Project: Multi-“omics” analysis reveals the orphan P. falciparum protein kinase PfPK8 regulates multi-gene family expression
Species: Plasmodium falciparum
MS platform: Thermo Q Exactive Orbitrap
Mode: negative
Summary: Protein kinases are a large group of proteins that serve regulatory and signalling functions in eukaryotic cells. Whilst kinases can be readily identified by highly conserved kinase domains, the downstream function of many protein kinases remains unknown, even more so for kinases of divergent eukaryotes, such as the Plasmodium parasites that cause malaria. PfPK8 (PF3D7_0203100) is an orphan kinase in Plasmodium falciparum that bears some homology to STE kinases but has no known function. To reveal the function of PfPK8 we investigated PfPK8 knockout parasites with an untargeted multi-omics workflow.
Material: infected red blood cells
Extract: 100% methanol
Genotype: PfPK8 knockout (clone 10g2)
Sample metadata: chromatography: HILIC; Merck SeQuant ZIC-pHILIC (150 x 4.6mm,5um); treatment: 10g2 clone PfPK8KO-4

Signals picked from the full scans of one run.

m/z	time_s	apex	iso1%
391.136	859	6.5e4	-
326.110	860	4.6e5	16
94.980	860	4.6e5	-
417.162	860	8.5e4	-
103.015	860	7.0e4	-
348.091	860	6.9e4	-
489.143	860	6.5e4	-
369.251	860	6.4e4	-
491.082	860	6.3e4	-
475.112	861	2.2e5	9
563.180	861	1.3e5	-
131.035	861	1.1e5	-
497.093	861	9.1e4	-
258.038	861	6.9e4	-
421.113	861	5.5e4	-
679.503	861	5.2e4	-
169.031	861	4.7e4	-
370.234	862	1.4e5	-
640.140	862	8.4e4	-
311.169	862	7.2e4	-
197.022	862	6.5e4	-
386.130	862	5.3e4	-
146.065	863	3.7e5	-
256.095	863	1.6e5	-
166.023	863	1.4e5	-
826.556	863	1.1e5	-
213.186	863	4.9e4	-
863.567	864	3.1e5	-
572.183	864	1.1e5	-
242.140	864	7.3e4	-
244.102	864	7.2e4	-
483.319	864	5.5e4	-
225.049	864	5.3e4	-
350.120	865	2.8e5	18
112.994	865	1.8e5	-
128.024	865	8.6e4	-
202.003	865	5.0e4	-
232.046	866	4.5e5	-
331.056	866	4.4e5	14
316.085	866	2.9e5	21
